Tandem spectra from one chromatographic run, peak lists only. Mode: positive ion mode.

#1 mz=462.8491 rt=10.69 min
(90.9767) 100.00
(122.9246) 13.99
(127.9430) 5.55
(138.1698) 5.13
(158.9644) 55.32
(232.2779) 5.59
(283.0233) 6.34
(445.8027) 6.20

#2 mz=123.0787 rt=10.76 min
(66.9835) 2.06
(71.8778) 2.11
(81.0447) 3.19
(82.0525) 100.00
(89.9326) 2.01
(123.0790) 5.09

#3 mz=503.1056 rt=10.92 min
(73.0469) 9.95
(91.0574) 31.18
(114.0733) 3.56
(149.0448) 19.40
(167.0555) 58.79
(221.0846) 3.34
(239.0949) 14.69
(281.0510) 10.39
(299.0614) 100.00
(344.9758) 25.78
(359.0296) 10.70

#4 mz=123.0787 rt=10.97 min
(54.0343) 2.93
(81.0447) 8.82
(82.0525) 100.00
(83.0603) 2.25
(95.0602) 4.35
(123.0790) 5.15

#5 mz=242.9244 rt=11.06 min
(57.0702) 2.42
(81.0443) 2.70
(86.0174) 2.25
(90.9767) 2.54
(106.9505) 40.02
(120.0555) 2.98
(130.1590) 2.81
(142.1587) 3.11
(160.0739) 2.72
(161.0822) 46.49
(162.0895) 2.44
(179.0921) 12.78
(187.0973) 2.26
(200.0935) 4.19
(201.0957) 3.15
(202.1085) 100.00
(216.1219) 2.36
(220.1196) 27.07

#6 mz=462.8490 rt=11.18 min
(65.0295) 6.37
(65.8977) 5.66
(90.9767) 100.00
(122.9244) 14.23
(158.9639) 47.41
(176.9825) 6.42
(181.9834) 6.97
(226.9505) 9.74
(313.3509) 7.85

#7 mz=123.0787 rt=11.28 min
(81.0447) 6.45
(82.0525) 100.00
(95.0603) 2.84
(123.0788) 5.50

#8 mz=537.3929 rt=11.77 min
(50.0574) 5.19
(77.1103) 5.52
(299.0607) 13.48
(300.0603) 10.78
(366.7937) 7.89
(537.3953) 100.00

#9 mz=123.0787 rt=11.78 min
(81.0448) 4.07
(82.0525) 100.00
(83.0604) 3.20
(95.0603) 2.23
(123.0789) 5.31

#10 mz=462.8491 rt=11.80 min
(58.9550) 5.79
(90.9766) 100.00
(122.9245) 27.83
(158.9641) 51.51
(318.6680) 6.33
(434.1175) 6.58
(452.0087) 8.03

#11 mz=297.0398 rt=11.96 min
(85.0760) 3.40
(113.0708) 73.14
(171.0213) 52.25
(186.0087) 2.89
(187.0162) 34.18
(189.0318) 25.81
(205.0267) 8.98
(212.0477) 8.79
(215.0110) 100.00
(228.0195) 28.64
(228.0418) 2.77
(229.0272) 4.03
(230.0350) 4.73
(233.0215) 45.73
(251.0349) 2.93
(256.0374) 14.44
(274.0246) 13.53

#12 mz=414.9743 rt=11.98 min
(57.9351) 6.31
(113.0708) 100.00
(137.0687) 7.58
(187.0164) 70.17
(205.0269) 30.30
(215.0111) 40.77
(227.0126) 5.40
(228.0415) 5.96
(233.0214) 30.69
(256.0375) 7.34
(282.8122) 10.46
(287.9500) 12.81
(300.8229) 13.13
(315.9440) 5.85
(345.9568) 15.00
(359.9329) 34.62
(363.9659) 68.75
(386.8257) 17.80

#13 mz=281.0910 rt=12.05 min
(84.9595) 19.56
(102.9700) 2.84
(171.0437) 2.07
(189.0543) 3.38
(199.0386) 48.32
(217.0492) 100.00
(235.0596) 8.50
(240.0650) 12.48

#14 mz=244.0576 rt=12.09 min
(88.9526) 25.61
(114.9562) 30.30
(116.9719) 4.85
(128.9591) 4.97
(132.9668) 23.06
(133.9740) 4.93
(160.9491) 5.60
(178.9597) 100.00
(179.9624) 4.97
(180.9546) 13.07
(180.9839) 5.47
(193.0478) 4.47
(196.9706) 11.57
(201.9754) 13.88
(203.0311) 13.22
(221.0422) 48.71
(239.0530) 3.98
(244.0582) 6.16

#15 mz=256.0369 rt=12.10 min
(85.0759) 4.57
(113.0709) 78.96
(170.0246) 50.83
(171.0213) 100.00
(173.0007) 4.46
(186.0195) 6.11
(187.0163) 64.79
(188.0351) 11.62
(189.0320) 56.59
(191.0117) 3.16
(205.0266) 16.10
(212.0476) 9.52
(214.0136) 14.54
(214.9742) 3.62
(215.0112) 58.84
(232.0249) 11.82
(233.0218) 34.06
(256.0379) 5.95

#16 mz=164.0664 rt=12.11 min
(82.0138) 39.38
(100.0243) 100.00
(115.0866) 29.35
(118.0349) 28.20
(121.9577) 7.24
(123.0402) 15.31
(123.9548) 4.11
(131.0016) 7.85
(132.0494) 4.20
(140.9722) 3.37
(141.0506) 4.98
(149.0121) 13.60

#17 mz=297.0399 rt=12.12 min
(113.0708) 76.61
(170.0246) 16.42
(171.0212) 29.61
(187.0161) 18.70
(189.0318) 15.48
(201.0717) 100.00
(214.0152) 12.21
(214.9757) 9.94
(215.0110) 55.96
(219.0823) 9.47
(224.0878) 11.79
(228.0193) 48.22
(232.0257) 9.41
(232.9275) 22.72
(232.9849) 8.49
(233.0215) 24.06
(250.9380) 12.10
(274.0246) 19.78

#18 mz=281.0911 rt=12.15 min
(84.9596) 18.32
(102.9700) 2.99
(189.0544) 3.51
(199.0387) 42.50
(217.0493) 100.00
(235.0598) 9.89
(240.0651) 13.31

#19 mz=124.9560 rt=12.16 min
(60.9579) 38.70
(72.0090) 14.10
(81.0143) 100.00
(83.0602) 10.83
(90.0196) 70.75
(99.0249) 4.74
(102.0223) 5.20

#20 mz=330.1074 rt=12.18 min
(90.9765) 12.67
(113.0709) 60.30
(171.0212) 45.09
(187.0172) 38.43
(189.0333) 13.39
(214.9743) 38.67
(215.0109) 69.04
(216.0296) 13.11
(232.9843) 22.33
(233.0219) 32.67
(234.0398) 100.00
(244.8876) 12.13
(252.0494) 23.01
(265.8877) 28.47
(266.8720) 27.95
(284.8449) 26.81
(284.8837) 26.27
(289.1082) 11.73

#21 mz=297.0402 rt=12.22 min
(113.0709) 91.26
(170.0249) 6.29
(171.0215) 50.68
(187.0163) 34.11
(189.0320) 26.61
(201.0719) 58.45
(205.0268) 8.68
(212.0480) 9.35
(214.9757) 16.14
(215.0111) 100.00
(219.0823) 6.17
(224.0881) 6.11
(228.0196) 46.29
(230.0351) 7.00
(232.9857) 13.07
(233.0215) 47.71
(256.0375) 11.88
(274.0248) 18.33

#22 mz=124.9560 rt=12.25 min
(55.0546) 3.15
(60.9580) 41.89
(72.0091) 13.27
(79.0544) 2.85
(81.0143) 93.16
(83.0494) 2.75
(83.0602) 19.67
(84.0444) 4.64
(90.0195) 100.00
(96.0444) 2.42
(97.0651) 2.43
(99.0248) 3.96
(101.0251) 3.04
(102.0219) 12.76
(107.0603) 2.41
(107.0857) 4.22
(113.0350) 2.29
(119.9507) 2.82

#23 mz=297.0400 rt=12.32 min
(113.0709) 85.35
(171.0215) 55.37
(187.0164) 35.45
(189.0319) 25.17
(201.0717) 38.18
(208.8833) 7.55
(212.0474) 9.19
(213.8887) 13.00
(214.9756) 17.21
(215.0112) 100.00
(228.0194) 36.06
(231.8994) 42.55
(232.9001) 13.85
(232.9855) 13.37
(233.0217) 45.14
(233.9000) 8.20
(256.0375) 12.84
(274.0252) 19.15

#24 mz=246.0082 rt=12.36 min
(113.0709) 5.62
(116.9515) 9.42
(128.9504) 6.26
(146.9615) 5.14
(176.9720) 60.84
(180.9546) 17.37
(186.0083) 19.67
(193.0029) 8.64
(194.9825) 24.13
(195.0717) 16.82
(204.0187) 20.13
(204.9828) 42.70
(205.0556) 29.64
(222.0296) 16.53
(222.9930) 100.00
(223.0665) 86.67
(228.2310) 5.37
(246.0089) 14.86

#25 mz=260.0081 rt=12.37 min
(113.0709) 100.00
(114.0790) 22.20
(149.0121) 3.33
(155.9744) 2.80
(170.9853) 3.15
(172.9534) 3.34
(173.0004) 6.84
(173.0233) 11.40
(177.0070) 8.55
(187.0166) 3.14
(188.0245) 19.87
(191.0114) 9.50
(207.8748) 2.64
(208.0138) 2.47
(225.8867) 2.92

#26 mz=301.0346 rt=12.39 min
(113.0709) 100.00
(114.0788) 28.71
(115.9794) 4.60
(170.9858) 4.19
(187.0164) 17.32
(188.0243) 27.93
(197.8914) 4.16
(202.0033) 5.63
(205.0268) 6.69
(208.0143) 5.78
(214.0033) 3.15
(215.9018) 2.99
(220.0146) 3.55
(235.8712) 4.27
(236.8771) 5.79
(253.8803) 9.09
(254.8876) 5.11
(260.0092) 13.96

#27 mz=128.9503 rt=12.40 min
(77.0010) 4.82
(84.0148) 3.66
(85.0068) 69.48
(86.0063) 100.00
(88.0756) 10.63
(93.0203) 3.51
(94.0120) 16.17
(95.0116) 20.12
(97.0152) 5.73
(101.0708) 2.72
(108.0228) 3.94
(109.0224) 6.22
(111.9683) 52.54
(112.0995) 2.64
(122.0193) 4.38

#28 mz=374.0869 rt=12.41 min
(113.0709) 100.00
(114.0789) 31.37
(187.0163) 65.48
(188.0242) 36.87
(202.0038) 15.87
(204.0188) 4.64
(205.0267) 21.20
(208.0136) 4.78
(214.0040) 7.99
(215.0109) 9.01
(220.0147) 6.88
(228.0416) 4.47
(235.8704) 4.92
(248.0452) 13.02
(253.8804) 34.38
(260.0089) 69.97
(279.8954) 20.29
(284.0925) 12.36

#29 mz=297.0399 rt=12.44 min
(113.0709) 65.62
(115.0865) 4.07
(171.0215) 51.32
(187.0163) 38.43
(189.0320) 27.64
(201.0719) 34.62
(205.0267) 10.69
(212.0477) 7.93
(214.9737) 9.39
(215.0111) 100.00
(228.0196) 21.08
(229.0269) 3.73
(230.0355) 3.74
(231.8993) 9.11
(232.9871) 6.59
(233.0216) 53.27
(256.0378) 11.40
(274.0243) 6.77

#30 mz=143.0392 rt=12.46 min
(56.9651) 9.42
(70.0126) 16.16
(79.0178) 100.00
(88.0231) 62.45
(97.0076) 4.35
(97.0284) 3.15
(102.0129) 2.69
(102.0337) 3.05
(118.9674) 2.30
(120.0235) 34.81
(143.0399) 2.17

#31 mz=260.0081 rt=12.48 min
(113.0709) 100.00
(114.0790) 22.58
(149.0119) 5.85
(155.9745) 3.72
(170.9852) 5.12
(172.9528) 2.23
(173.0010) 4.90
(173.0233) 5.39
(177.0073) 5.83
(187.0166) 4.42
(188.0242) 17.81
(191.0110) 4.41
(202.0035) 3.54
(208.0135) 2.17
(225.8864) 2.12

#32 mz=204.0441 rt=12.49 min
(97.0077) 2.88
(111.9683) 6.76
(113.9636) 7.54
(121.9578) 42.80
(131.9741) 2.89
(133.0074) 3.78
(139.9685) 5.98
(139.9812) 4.50
(145.0075) 34.16
(151.0180) 7.18
(151.0513) 2.74
(160.0569) 4.11
(162.0306) 2.54
(163.0179) 100.00
(181.0286) 44.26
(186.0335) 4.13
(192.1164) 13.01
(204.0459) 2.70

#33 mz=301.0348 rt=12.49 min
(113.0709) 100.00
(114.0788) 28.78
(115.9794) 4.56
(170.9851) 3.99
(187.0164) 19.71
(188.0241) 27.47
(197.8909) 4.10
(202.0034) 6.31
(205.0268) 8.48
(208.0139) 5.65
(214.0027) 3.82
(220.0145) 3.38
(226.8936) 2.46
(235.8707) 3.80
(236.8769) 6.32
(253.8800) 9.30
(254.8872) 7.90
(260.0091) 14.82

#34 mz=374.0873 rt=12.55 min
(113.0709) 85.25
(114.0788) 20.25
(187.0164) 73.24
(188.0242) 37.01
(197.8909) 8.47
(202.0032) 10.93
(205.0270) 25.56
(214.0025) 7.89
(215.0114) 9.06
(235.8702) 14.16
(236.8776) 12.19
(248.0458) 4.32
(253.8805) 100.00
(254.8871) 11.01
(260.0089) 61.52
(276.8963) 18.76
(279.8960) 59.52
(284.0924) 12.13

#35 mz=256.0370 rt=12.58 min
(85.0761) 4.64
(113.0709) 75.10
(170.0252) 2.03
(171.0214) 100.00
(173.0007) 4.65
(187.0163) 63.53
(189.0319) 55.57
(205.0267) 14.10
(212.0480) 8.64
(215.0111) 56.35
(233.0216) 30.20
(256.0381) 3.89

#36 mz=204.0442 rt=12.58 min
(111.9683) 10.05
(113.0709) 3.84
(113.9636) 10.53
(121.9578) 32.54
(129.9790) 3.45
(131.9743) 3.27
(133.0074) 4.08
(139.9681) 5.71
(139.9819) 6.34
(145.0075) 37.55
(151.0182) 9.34
(151.0516) 4.90
(160.0566) 5.12
(163.0179) 100.00
(181.0286) 45.87
(186.0341) 4.83
(192.1161) 10.64
(204.0443) 4.15

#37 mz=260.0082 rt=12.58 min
(113.0709) 100.00
(114.0790) 20.61
(115.9794) 3.86
(149.0122) 4.84
(170.9855) 4.61
(173.0007) 4.92
(177.0079) 6.30
(187.0164) 4.68
(188.0241) 19.81
(191.0128) 5.76
(202.0038) 3.16
(208.0136) 3.96
(215.0113) 3.17

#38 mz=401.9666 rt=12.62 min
(113.0709) 18.63
(171.0216) 20.37
(187.0163) 13.31
(189.0319) 13.12
(205.0270) 2.15
(212.0482) 3.34
(215.0111) 100.00
(233.0217) 54.05
(256.0380) 11.00
(264.8730) 8.90
(282.8846) 5.97
(304.9520) 4.62
(308.8078) 4.83

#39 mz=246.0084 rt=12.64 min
(113.0710) 7.87
(128.9510) 7.01
(131.9742) 3.55
(146.9617) 6.57
(176.9719) 34.91
(180.8877) 3.68
(186.0085) 20.06
(187.0114) 3.28
(193.0033) 13.17
(194.9825) 14.33
(203.9039) 15.58
(204.0190) 16.09
(204.9826) 41.04
(205.0562) 4.00
(222.0290) 14.56
(222.9930) 100.00
(223.0665) 9.68
(246.0088) 11.30

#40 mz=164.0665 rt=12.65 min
(82.0138) 19.41
(100.0243) 100.00
(105.0334) 5.11
(113.9635) 2.93
(115.0866) 15.58
(118.0348) 31.42
(121.9577) 6.12
(123.0402) 14.10
(123.9548) 3.72
(131.0016) 2.91
(132.0493) 2.48
(140.0298) 2.16
(140.9723) 2.95
(141.0507) 5.73
(149.0121) 8.27

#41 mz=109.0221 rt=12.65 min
(86.0063) 65.72
(87.0041) 100.00
(95.0121) 10.36
(96.0095) 22.20
(104.9767) 5.58

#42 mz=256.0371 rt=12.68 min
(85.0760) 4.18
(113.0709) 62.60
(171.0215) 100.00
(173.0011) 3.48
(187.0163) 53.66
(189.0320) 48.93
(205.0270) 12.99
(212.0476) 6.30
(215.0112) 53.42
(233.0217) 25.61

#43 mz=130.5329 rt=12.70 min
(77.9985) 6.64
(86.0062) 3.29
(87.0038) 100.00
(96.0090) 8.92
(99.0134) 3.56
(110.0198) 2.72
(111.9681) 2.32
(113.9634) 57.08

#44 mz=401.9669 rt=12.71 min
(113.0709) 19.19
(171.0214) 21.94
(187.0163) 16.28
(189.0318) 13.45
(205.0270) 5.37
(212.0482) 2.19
(215.0111) 100.00
(233.0217) 54.88
(256.0376) 10.37
(264.8724) 8.69
(282.8832) 5.00
(304.9511) 4.48
(308.8075) 4.64
(336.8022) 2.96

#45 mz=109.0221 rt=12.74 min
(51.9420) 2.93
(72.9373) 4.11
(86.0063) 48.78
(87.0040) 100.00
(95.0116) 16.22
(96.0094) 13.79

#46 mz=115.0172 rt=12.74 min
(56.0497) 12.72
(58.0654) 100.00
(71.0291) 3.16
(87.0916) 62.50

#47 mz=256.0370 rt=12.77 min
(85.0760) 4.58
(113.0709) 62.30
(171.0215) 100.00
(173.0004) 3.72
(187.0163) 57.18
(189.0320) 50.59
(205.0269) 13.23
(212.0481) 6.36
(215.0111) 54.83
(233.0216) 27.03
(256.0374) 2.71

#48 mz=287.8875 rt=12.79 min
(113.0709) 2.55
(204.9824) 41.85
(205.9848) 4.75
(222.8982) 2.52
(222.9929) 100.00
(223.9188) 4.61
(223.9952) 11.30
(226.8932) 5.35
(241.8810) 2.58
(246.0088) 9.16

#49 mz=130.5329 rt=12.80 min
(77.9986) 7.06
(86.0062) 3.18
(87.0038) 100.00
(96.0091) 8.67
(99.0134) 3.31
(110.0199) 2.54
(111.9682) 2.04
(113.9635) 57.57

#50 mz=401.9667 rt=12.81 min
(113.0708) 22.53
(171.0214) 23.56
(187.0162) 16.09
(189.0322) 11.50
(205.0268) 5.17
(212.0473) 2.84
(215.0111) 100.00
(233.0217) 57.71
(236.8781) 2.01
(256.0376) 11.04
(264.8727) 9.17
(282.8828) 4.84
(304.9518) 4.01
(308.8066) 4.79
(326.8169) 2.25
(336.8022) 2.72

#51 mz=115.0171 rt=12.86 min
(56.0498) 14.10
(58.0654) 100.00
(71.0291) 2.65
(87.0916) 67.03

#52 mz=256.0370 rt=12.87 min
(85.0761) 4.22
(113.0709) 66.41
(171.0215) 100.00
(173.0010) 4.24
(187.0164) 59.23
(189.0320) 55.47
(205.0269) 13.12
(212.0480) 5.52
(215.0112) 55.81
(233.0217) 30.69
(256.0371) 2.83

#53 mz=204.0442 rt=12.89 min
(97.0076) 2.38
(111.9682) 8.55
(113.9636) 7.31
(121.9577) 25.22
(125.0025) 2.08
(129.9790) 2.95
(131.9741) 2.14
(133.0074) 4.60
(139.9680) 4.46
(139.9819) 25.98
(145.0075) 34.35
(151.0181) 7.56
(151.0514) 2.61
(162.0311) 2.07
(163.0179) 100.00
(181.0286) 42.53
(186.0341) 3.67
(204.0447) 2.46

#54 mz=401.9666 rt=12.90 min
(113.0710) 21.97
(171.0215) 21.75
(187.0161) 16.11
(189.0317) 15.44
(205.0269) 5.33
(212.0479) 3.46
(215.0111) 100.00
(233.0220) 55.13
(256.0374) 9.05
(264.8721) 8.59
(282.8827) 3.88
(304.9515) 4.57
(308.8069) 3.52
(326.8181) 2.32

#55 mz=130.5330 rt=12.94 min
(77.9986) 6.58
(86.0062) 3.35
(87.0039) 100.00
(96.0091) 9.91
(99.0132) 3.27
(110.0199) 2.28
(113.9635) 53.17

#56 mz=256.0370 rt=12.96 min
(85.0760) 4.66
(113.0709) 73.58
(171.0215) 100.00
(173.0009) 3.50
(187.0164) 61.13
(189.0321) 59.18
(205.0268) 16.56
(212.0479) 7.09
(215.0111) 53.52
(233.0217) 31.20
(256.0378) 4.09

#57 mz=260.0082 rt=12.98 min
(113.0709) 100.00
(114.0789) 21.53
(115.9790) 2.38
(131.0012) 4.34
(149.0121) 10.98
(155.9743) 9.98
(167.0226) 2.41
(170.9854) 2.59
(172.9523) 4.67
(173.0008) 4.79
(177.0075) 18.41
(187.0161) 8.75
(188.0241) 20.92
(191.0117) 7.09
(196.9320) 2.55
(202.0032) 7.36
(208.0138) 2.11
(224.9523) 5.91

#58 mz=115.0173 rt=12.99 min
(56.0498) 12.26
(58.0654) 100.00
(71.0292) 4.29
(87.0916) 68.88

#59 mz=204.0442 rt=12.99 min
(97.0079) 2.10
(111.9683) 3.14
(113.9636) 4.07
(121.9577) 21.98
(133.0076) 4.32
(139.9821) 33.72
(145.0075) 35.55
(151.0183) 9.00
(162.0307) 2.29
(162.9966) 2.49
(163.0179) 100.00
(181.0286) 46.34
(186.0341) 2.89
(204.0451) 3.23

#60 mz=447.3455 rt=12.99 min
(113.0709) 7.55
(139.9510) 4.54
(149.0241) 3.91
(239.9121) 3.99
(255.9226) 4.13
(279.8965) 6.19
(304.9506) 41.80
(305.9548) 4.28
(307.9385) 14.34
(321.9547) 100.00
(322.9571) 20.00
(336.8001) 4.20
(347.9730) 4.41
(349.9478) 20.76
(350.8190) 15.47
(364.8333) 6.08
(366.8481) 4.62
(382.8445) 15.87

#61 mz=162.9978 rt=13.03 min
(80.9312) 6.08
(80.9451) 10.24
(97.0074) 5.59
(98.9417) 2.03
(98.9556) 2.90
(105.0335) 36.69
(116.9662) 17.81
(121.0947) 6.57
(121.9578) 72.17
(133.0075) 3.38
(138.9859) 4.71
(139.1055) 2.21
(139.9820) 100.00
(140.0296) 9.80
(145.0076) 13.60
(151.0181) 7.81

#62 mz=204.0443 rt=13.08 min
(113.9638) 2.23
(121.9578) 18.64
(125.0026) 2.22
(133.0076) 4.63
(139.9821) 39.99
(145.0076) 33.15
(151.0181) 8.36
(162.0305) 2.62
(163.0179) 100.00
(181.0286) 44.58
(186.0342) 3.29
(204.0443) 2.13

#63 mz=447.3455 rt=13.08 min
(304.9517) 47.58
(307.9384) 7.93
(321.9543) 100.00
(322.9560) 10.76
(347.9667) 8.20
(349.9489) 14.88
(350.8181) 15.11
(366.8535) 8.03
(382.8442) 16.60
(395.2052) 8.84

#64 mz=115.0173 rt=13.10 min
(56.0498) 12.64
(58.0654) 100.00
(71.0291) 3.93
(87.0916) 62.05

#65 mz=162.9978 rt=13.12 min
(80.9315) 4.89
(80.9451) 8.56
(97.0077) 4.37
(98.9553) 3.16
(105.0335) 27.98
(116.9661) 17.63
(121.0946) 4.03
(121.9578) 57.42
(133.0078) 3.47
(138.9858) 4.50
(139.9821) 100.00
(140.0299) 7.58
(145.0076) 10.74
(151.0182) 5.51

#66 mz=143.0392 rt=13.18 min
(56.9651) 5.54
(60.9867) 2.48
(70.0126) 5.08
(78.9969) 4.63
(79.0178) 50.10
(88.0231) 49.07
(97.0076) 8.41
(97.0284) 3.77
(102.0129) 6.51
(118.9676) 3.49
(120.0235) 100.00
(143.0399) 3.10

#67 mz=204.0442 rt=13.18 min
(97.0078) 2.18
(116.9660) 2.08
(121.9578) 16.13
(125.0025) 2.62
(133.0075) 4.39
(139.9821) 38.94
(145.0076) 36.45
(151.0181) 7.78
(162.0308) 2.97
(163.0179) 100.00
(181.0286) 45.26
(186.0335) 2.73

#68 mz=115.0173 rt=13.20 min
(56.0498) 13.75
(58.0654) 100.00
(71.0291) 3.42
(87.0917) 67.97

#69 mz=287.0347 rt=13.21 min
(149.0125) 2.94
(164.9847) 11.76
(204.9825) 41.80
(222.8981) 4.42
(222.9929) 100.00
(244.9501) 5.28
(246.0088) 8.72

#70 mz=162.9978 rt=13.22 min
(80.9312) 4.25
(80.9450) 9.06
(97.0076) 3.42
(98.9556) 2.51
(105.0335) 23.94
(116.9662) 18.51
(121.0945) 2.90
(121.9578) 49.39
(133.0075) 3.20
(138.9859) 4.66
(139.9821) 100.00
(140.0297) 5.72
(145.0075) 9.99
(151.0179) 5.53

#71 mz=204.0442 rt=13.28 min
(121.9578) 14.87
(133.0077) 4.39
(139.9821) 44.65
(145.0076) 32.20
(151.0181) 9.50
(162.0306) 2.79
(163.0179) 100.00
(181.0286) 46.68
(186.0341) 3.69
(204.0445) 2.69

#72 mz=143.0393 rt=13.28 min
(56.9651) 4.09
(60.9867) 2.95
(70.0126) 4.84
(78.9970) 5.19
(79.0178) 36.21
(88.0231) 34.57
(97.0076) 10.80
(97.0284) 2.56
(102.0130) 6.58
(118.9674) 3.43
(120.0236) 100.00
(143.0401) 3.39

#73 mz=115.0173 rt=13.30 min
(56.0498) 12.65
(58.0654) 100.00
(71.0292) 4.07
(87.0917) 64.65

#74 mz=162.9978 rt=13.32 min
(80.9314) 3.52
(80.9451) 8.94
(97.0076) 3.48
(98.9555) 2.57
(105.0335) 24.69
(116.9662) 18.86
(121.0945) 2.02
(121.9578) 45.95
(133.0073) 3.16
(138.9859) 4.68
(139.9821) 100.00
(140.0294) 3.62
(145.0077) 11.15
(151.0181) 5.71

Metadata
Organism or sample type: Pan troglodytes
MS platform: Q Exactive
Material: feces
Method: LC-MS/MS, Q Exactive, DDA
Extract: 50% methanol
Title: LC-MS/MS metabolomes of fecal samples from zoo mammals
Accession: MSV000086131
